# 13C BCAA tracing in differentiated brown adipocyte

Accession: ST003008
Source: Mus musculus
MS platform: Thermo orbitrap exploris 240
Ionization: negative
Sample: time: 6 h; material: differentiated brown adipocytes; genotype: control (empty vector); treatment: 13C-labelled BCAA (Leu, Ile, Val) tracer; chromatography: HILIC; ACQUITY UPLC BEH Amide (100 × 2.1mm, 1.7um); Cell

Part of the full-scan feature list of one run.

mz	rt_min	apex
203.086	2.65	4.9e5
307.942	2.65	2.9e5
171.043	2.65	2.3e5
182.997	2.65	2.2e5
300.988	2.65	1.8e5
308.008	2.65	1.7e5
278.052	2.65	1.7e5
736.006	2.65	1.2e5
356.171	2.65	8.9e4
180.030	2.65	8.0e4
224.960	2.65	7.1e4
247.985	2.66	9.9e5
384.098	2.66	2.2e5
163.040	2.66	1.9e5
197.942	2.66	1.0e5
196.091	2.66	8.0e4
298.963	2.68	3.5e5
195.945	2.68	2.8e5
238.938	2.68	2.0e5
202.092	2.68	1.8e5
149.046	2.68	1.5e5
87.023	2.68	1.4e5
86.995	2.68	1.4e5
87.022	2.68	1.2e5
250.057	2.68	1.1e5
280.923	2.68	1.0e5
87.032	2.68	9.6e4
293.042	2.68	8.2e4
86.966	2.68	8.2e4
160.941	2.68	8.1e4
87.027	2.68	8.0e4
322.047	2.68	8.0e4
87.044	2.68	7.8e4
223.082	2.69	5.0e5
357.982	2.69	1.9e5
263.959	2.69	1.5e5
432.977	2.69	1.1e5
499.293	2.69	1.1e5
332.962	2.69	1.0e5
383.940	2.69	8.3e4
137.983	2.69	8.2e4
93.973	2.69	7.1e4
121.030	2.71	9.0e5
131.071	2.71	4.2e5
364.963	2.71	1.1e5
204.947	2.71	8.3e4
195.088	2.72	6.4e5
112.004	2.72	2.7e5
202.067	2.72	2.4e5
138.990	2.72	1.9e5
202.062	2.72	1.2e5
223.046	2.72	8.6e4
263.034	2.72	8.5e4
307.005	2.73	1.0e6
202.074	2.73	8.2e5
113.991	2.73	2.4e5
322.979	2.73	2.2e5
285.010	2.73	1.8e5
247.090	2.73	9.1e4
228.045	2.73	7.7e4
96.009	2.73	7.1e4
365.900	2.73	6.9e4
267.072	2.75	2.5e5
239.077	2.75	1.7e5
133.078	2.75	1.6e5
257.015	2.75	1.6e5
215.033	2.75	1.1e5
256.963	2.75	9.8e4
339.129	2.75	8.5e4
136.088	2.75	8.4e4
341.040	2.75	8.2e4
240.036	2.76	4.4e5
417.003	2.76	2.5e5
105.019	2.76	1.9e5
199.014	2.76	1.4e5
237.055	2.76	1.2e5
416.022	2.76	9.0e4
138.986	2.76	8.5e4
127.017	2.76	8.3e4
285.119	2.76	7.2e4
87.012	2.78	5.3e5
176.002	2.78	3.4e5
295.086	2.78	1.3e5
99.009	2.79	1.9e5
225.044	2.79	1.5e5
181.000	2.79	9.6e4
202.063	2.79	8.5e4
172.990	2.79	7.3e4
139.983	2.81	4.1e5
84.009	2.81	4.1e5
254.966	2.81	2.3e5
165.078	2.81	2.1e5
163.040	2.81	1.9e5
199.011	2.81	9.8e4
114.936	2.81	8.6e4
482.261	2.81	8.2e4
291.084	2.82	8.0e4
304.005	2.82	7.4e4
201.067	2.82	6.9e4
127.001	2.84	2.5e5
229.020	2.84	2.2e5
179.038	2.84	1.7e5
272.993	2.84	1.4e5
483.273	2.84	1.1e5
194.007	2.84	8.1e4
144.967	2.85	5.2e5
203.074	2.85	4.2e5
242.044	2.85	4.1e5
87.013	2.85	3.4e5
481.257	2.85	2.6e5
147.066	2.85	1.4e5
202.092	2.85	1.1e5
289.902	2.85	1.0e5
87.043	2.85	9.0e4
86.975	2.85	7.7e4
340.125	2.85	7.7e4
294.083	2.86	8.0e5
202.085	2.86	7.5e5
237.062	2.86	6.2e5
269.063	2.86	4.6e5
86.025	2.86	2.4e5
149.046	2.86	1.6e5
87.022	2.86	1.5e5
87.030	2.86	9.8e4
197.032	2.88	4.6e5
114.020	2.88	2.8e5
244.041	2.88	1.2e5
212.041	2.88	7.1e4
185.022	2.89	2.5e5
244.998	2.89	2.2e5
279.010	2.89	2.0e5
134.047	2.89	8.1e4
137.092	2.91	1.1e6
177.040	2.91	7.4e5
116.929	2.91	5.9e5
159.030	2.91	4.2e5
170.015	2.91	1.2e5
218.989	2.91	1.1e5
193.026	2.91	9.5e4
187.019	2.91	9.0e4
443.089	2.91	8.5e4
177.023	2.92	3.0e5
202.087	2.92	2.5e5
262.057	2.92	2.0e5
418.069	2.92	1.2e5
202.085	2.93	4.3e5
251.015	2.93	1.6e5
283.104	2.95	6.9e5
184.986	2.95	1.1e5
253.031	2.95	1.1e5
307.030	2.95	9.3e4
182.013	2.95	9.1e4
119.947	2.96	5.0e5
84.009	2.96	4.5e5
149.028	2.96	1.5e5
258.083	2.96	1.5e5
251.077	2.96	1.3e5
179.035	2.96	1.2e5
165.005	2.96	7.3e4
241.093	2.98	1.2e5
345.093	2.98	7.6e4
282.009	2.99	1.6e5
166.015	2.99	1.4e5
207.953	2.99	9.2e4
235.974	3.00	1.2e5
173.082	3.00	9.5e4
238.093	3.00	8.2e4
257.078	3.02	3.0e5
320.074	3.02	2.3e5
293.055	3.02	1.4e5
75.036	3.02	7.8e4
147.030	3.02	6.9e4
217.003	3.03	9.8e5
159.030	3.03	6.1e5
128.018	3.03	1.0e5
143.071	3.03	9.7e4
117.056	3.04	4.5e5
199.038	3.04	3.1e5
202.073	3.04	2.9e5
332.147	3.04	1.2e5
156.999	3.04	1.1e5
201.035	3.04	9.6e4
122.073	3.06	9.3e5
177.040	3.06	8.7e5
223.020	3.06	2.3e5
91.040	3.06	1.9e5
365.117	3.06	1.5e5
239.970	3.06	1.0e5
503.207	3.06	9.5e4
72.009	3.06	9.4e4
117.019	3.07	5.9e5
99.009	3.07	3.9e5
129.019	3.07	2.5e5
119.017	3.07	2.4e5
243.096	3.07	1.8e5
158.061	3.07	1.5e5
267.109	3.07	1.1e5
235.182	3.07	8.9e4
310.116	3.07	8.9e4
156.005	3.07	7.9e4
370.108	3.09	4.6e5
389.115	3.09	2.1e5
403.100	3.09	1.5e5
166.015	3.09	1.5e5
392.090	3.09	1.4e5
254.961	3.09	1.3e5
309.108	3.09	1.2e5
485.160	3.09	1.1e5
281.089	3.09	9.5e4
299.006	3.09	8.1e4
204.067	3.10	4.8e5
287.086	3.10	4.8e5
190.018	3.10	3.1e5
232.925	3.10	2.0e5
169.062	3.10	1.1e5
265.075	3.10	9.3e4
300.040	3.11	2.6e5
156.001	3.11	1.4e5
289.102	3.11	1.0e5
104.062	3.11	9.2e4
156.991	3.13	3.2e5
149.046	3.13	3.0e5
209.067	3.13	1.5e5
101.981	3.13	1.2e5
314.928	3.13	1.0e5
106.041	3.14	2.3e5
143.991	3.14	1.9e5
305.023	3.14	6.9e4
217.003	3.15	1.1e6
172.958	3.15	6.2e5
179.038	3.15	3.6e5
142.020	3.15	1.5e5
99.006	3.15	1.5e5
196.994	3.15	1.1e5
310.902	3.15	6.9e4
341.145	3.17	2.0e5
135.045	3.17	1.3e5
232.979	3.17	8.6e4
201.026	3.18	7.7e5
129.056	3.18	1.8e5
236.992	3.18	1.7e5
167.837	3.18	1.4e5
166.015	3.18	1.4e5
181.072	3.20	1.7e5
209.969	3.20	1.4e5
225.927	3.20	1.4e5
204.925	3.20	1.3e5
109.041	3.20	1.0e5
223.059	3.20	7.3e4
112.023	3.20	7.2e4
97.066	3.21	2.8e5
121.051	3.21	2.1e5
198.908	3.21	8.3e4
116.973	3.22	4.3e5
121.944	3.22	3.8e5
509.289	3.22	2.4e5
177.906	3.22	1.4e5
118.970	3.22	1.4e5
135.921	3.22	1.3e5
179.903	3.22	9.8e4
305.097	3.24	1.0e6
223.082	3.24	7.3e5
176.039	3.24	3.6e5
344.119	3.24	1.9e5
173.004	3.24	1.8e5
192.959	3.24	1.7e5
247.022	3.24	1.7e5
176.981	3.24	1.2e5
157.027	3.24	1.2e5
365.071	3.24	1.2e5
195.945	3.24	1.0e5
350.081	3.24	8.8e4
182.950	3.24	7.9e4
317.101	3.25	6.2e5
304.113	3.25	5.9e5
150.887	3.25	3.1e5
152.884	3.25	3.0e5
226.012	3.25	2.9e5
260.035	3.25	2.2e5
228.028	3.25	2.0e5
171.889	3.25	1.9e5
171.832	3.25	1.6e5
225.026	3.25	1.6e5
173.886	3.25	1.4e5
223.029	3.25	1.4e5
210.842	3.25	1.3e5
161.036	3.25	1.3e5
367.108	3.25	1.3e5
228.010	3.25	1.1e5
329.153	3.25	9.7e4
340.089	3.25	9.4e4
447.200	3.25	9.3e4
154.881	3.25	8.7e4
190.026	3.25	8.7e4
268.801	3.25	8.3e4
166.861	3.25	8.2e4
371.111	3.25	8.1e4
168.858	3.25	8.0e4
168.914	3.25	7.9e4
175.001	3.25	7.7e4
233.918	3.25	7.2e4
214.029	3.25	7.1e4
270.798	3.25	7.1e4
130.957	3.26	3.9e5
128.999	3.26	3.4e5
498.290	3.26	3.3e5
130.996	3.26	2.3e5
237.101	3.26	2.1e5
132.954	3.26	1.3e5
208.845	3.26	1.2e5
220.971	3.26	9.5e4
162.842	3.26	9.2e4
301.070	3.26	9.0e4
256.994	3.26	8.9e4
226.057	3.26	8.3e4
254.997	3.26	7.7e4
164.839	3.26	7.3e4
170.833	3.26	7.1e4
323.107	3.28	7.4e5
108.902	3.28	5.5e5
96.922	3.28	4.0e5
110.899	3.28	3.7e5
332.059	3.28	3.3e5
359.083	3.28	3.1e5
96.970	3.28	2.7e5
163.840	3.28	2.3e5
165.837	3.28	2.1e5
481.257	3.28	1.7e5
229.012	3.28	1.2e5
197.039	3.28	8.3e4
132.886	3.28	7.3e4
169.834	3.29	4.3e5
146.867	3.29	3.5e5
144.870	3.29	3.3e5
148.864	3.29	1.3e5
98.967	3.29	9.1e4
155.911	3.30	5.4e5
116.004	3.30	4.6e5
202.085	3.30	4.2e5
157.908	3.30	3.8e5
128.892	3.30	2.0e5
130.889	3.30	2.0e5
97.965	3.30	1.7e5
159.905	3.30	9.1e4
367.045	3.30	8.3e4
509.289	3.32	7.2e5
134.895	3.32	5.7e5
167.837	3.32	4.8e5
118.001	3.32	3.1e5
341.073	3.32	2.5e5
224.008	3.32	1.9e5
222.010	3.32	1.5e5
217.129	3.32	9.3e4
211.109	3.32	8.5e4
173.829	3.32	7.3e4
198.935	3.32	6.9e4
127.017	3.33	9.5e5
280.037	3.33	2.1e5
169.007	3.33	1.9e5
226.005	3.33	1.1e5
848.016	3.33	7.5e4
343.498	3.33	7.4e4
100.004	3.35	8.5e5
283.040	3.35	8.1e4
212.033	3.35	7.8e4
203.074	3.36	2.4e5
171.004	3.36	1.8e5
483.273	3.36	1.4e5
287.091	3.36	1.2e5
282.034	3.36	7.4e4
353.987	3.36	7.0e4
481.257	3.37	2.9e5
327.486	3.37	1.4e5
282.049	3.37	9.5e4
517.990	3.37	8.9e4
834.679	3.37	8.7e4
461.991	3.37	8.0e4
490.489	3.37	7.8e4
678.996	3.37	7.2e4
215.033	3.39	9.9e5
193.979	3.39	9.1e5
197.973	3.39	5.8e5
370.107	3.39	3.5e5
208.935	3.39	2.7e5
229.135	3.39	2.3e5
248.979	3.39	2.0e5
694.668	3.39	1.8e5
301.983	3.39	1.7e5
354.985	3.39	1.7e5
303.980	3.39	1.5e5
693.336	3.39	1.5e5
409.986	3.39	1.4e5
250.977	3.39	1.3e5
246.982	3.39	1.3e5
464.987	3.39	1.2e5
358.127	3.39	1.1e5
697.330	3.39	1.1e5
496.994	3.39	1.1e5
784.338	3.39	1.0e5
347.081	3.39	1.0e5
